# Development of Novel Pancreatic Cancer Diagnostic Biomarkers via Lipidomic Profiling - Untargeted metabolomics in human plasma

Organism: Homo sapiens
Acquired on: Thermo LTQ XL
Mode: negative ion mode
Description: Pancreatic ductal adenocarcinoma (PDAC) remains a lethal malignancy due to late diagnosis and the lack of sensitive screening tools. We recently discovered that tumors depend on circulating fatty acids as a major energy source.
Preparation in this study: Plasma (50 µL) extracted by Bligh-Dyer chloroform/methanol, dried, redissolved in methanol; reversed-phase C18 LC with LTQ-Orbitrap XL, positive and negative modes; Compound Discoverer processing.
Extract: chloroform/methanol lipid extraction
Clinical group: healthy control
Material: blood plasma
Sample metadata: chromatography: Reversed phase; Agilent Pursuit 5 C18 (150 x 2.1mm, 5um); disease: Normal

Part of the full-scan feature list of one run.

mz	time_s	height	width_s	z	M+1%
858.619	564	1.6e4	12	-	-
129.975	564	1.1e4	12	-	-
452.921	564	9.9e3	9	-	-
664.585	570	1.5e4	7	-	-
690.600	571	1.2e4	8	-	-
817.638	575	3.2e4	13	1	48
828.652	583	2.1e4	10	-	-
452.921	584	1.5e4	10	-	-
854.667	584	1.4e4	5	-	-
139.007	584	1.2e4	25	-	-
843.656	591	3.3e4	17	1	54
172.966	593	1.1e4	15	-	-
112.985	606	7.3e5	64	1	2
248.959	606	2.7e5	57	1	4
180.972	606	1.9e5	60	-	-
384.933	606	5.7e4	18	-	-
102.957	606	3.2e4	25	-	-
238.931	606	2.3e4	18	-	-
452.920	606	2.0e4	18	-	-
174.955	606	2.0e4	23	-	-
157.011	606	1.7e4	64	-	-
316.946	607	1.4e5	23	-	-
129.975	607	1.7e4	38	-	-
306.918	607	1.5e4	15	-	-
162.982	616	1.3e4	34	-	-
678.600	617	8.9e3	5	-	-
110.984	618	5.4e4	20	-	-
128.974	618	3.7e4	19	-	-
139.007	618	8.8e3	18	-	-
831.654	620	6.5e4	19	1	49
232.987	621	1.1e4	12	-	-
859.678	621	8.7e3	13	-	-
102.975	625	1.4e4	10	-	-
172.966	638	1.3e4	39	-	-
343.993	638	9.6e3	12	-	-
925.658	639	1.0e4	11	-	-
857.670	640	6.2e4	36	1	49
113.989	640	1.0e4	14	-	-
666.600	653	6.8e4	14	1	44
692.615	653	4.4e4	14	1	47
452.920	662	2.8e4	24	-	-
238.931	662	2.6e4	27	-	-
249.963	662	1.4e4	15	-	-
170.944	662	1.2e4	9	-	-
242.943	663	1.2e4	13	-	-
129.975	665	1.9e4	23	-	-
157.011	665	1.6e4	120	-	-
384.933	666	6.7e4	25	-	-
306.918	667	2.0e4	22	-	-
692.615	675	7.3e4	9	1	43
218.971	675	1.9e4	22	-	-
172.966	680	1.4e4	13	-	-
845.670	681	6.0e4	17	1	48
913.656	682	1.1e4	7	-	-
668.616	692	2.2e4	12	-	-
856.684	692	1.9e4	11	-	-
694.632	693	1.2e4	3	-	-
249.963	709	1.6e4	44	-	-
170.944	709	1.5e4	14	-	-
113.989	710	1.7e4	86	-	-
102.957	711	3.9e4	46	-	-
248.959	712	3.5e5	51	-	-
180.972	712	2.4e5	54	-	-
316.946	712	2.1e5	47	-	-
384.933	712	9.3e4	46	-	-
174.955	712	3.5e4	48	-	-
306.918	712	2.6e4	44	-	-
242.943	712	1.8e4	42	-	-
680.617	713	6.7e4	12	1	47
452.921	713	3.9e4	44	-	-
238.931	713	3.4e4	46	-	-
374.905	724	1.2e4	4	-	-
129.975	729	2.3e4	50	-	-
170.944	729	1.4e4	17	-	-
104.954	730	1.3e4	6	-	-
927.672	744	1.3e4	16	-	-
859.686	744	8.0e4	19	1	55
172.966	746	1.5e4	21	-	-
162.982	748	1.2e4	19	-	-
110.984	749	3.5e4	22	-	-
218.971	749	1.9e4	29	-	-
694.631	751	1.1e4	9	-	-
113.989	766	1.6e4	27	-	-
696.638	779	2.0e4	10	-	-
694.631	783	1.7e5	17	1	48
684.603	783	3.1e4	18	-	-
696.647	836	2.1e4	8	-	-
157.011	836	2.0e4	47	-	-
157.011	865	2.1e4	26	-	-
310.930	866	1.8e4	11	-	-
157.011	879	1.6e4	7	-	-
157.011	890	1.5e4	10	-	-
310.930	904	1.7e4	7	-	-
113.989	937	2.2e4	219	-	-
157.011	949	2.0e4	16	-	-
310.930	960	1.6e4	23	-	-
520.908	982	1.6e4	5	-	-
310.930	983	1.6e4	5	-	-
240.927	1008	1.9e4	6	-	-
113.989	1014	2.0e4	13	-	-
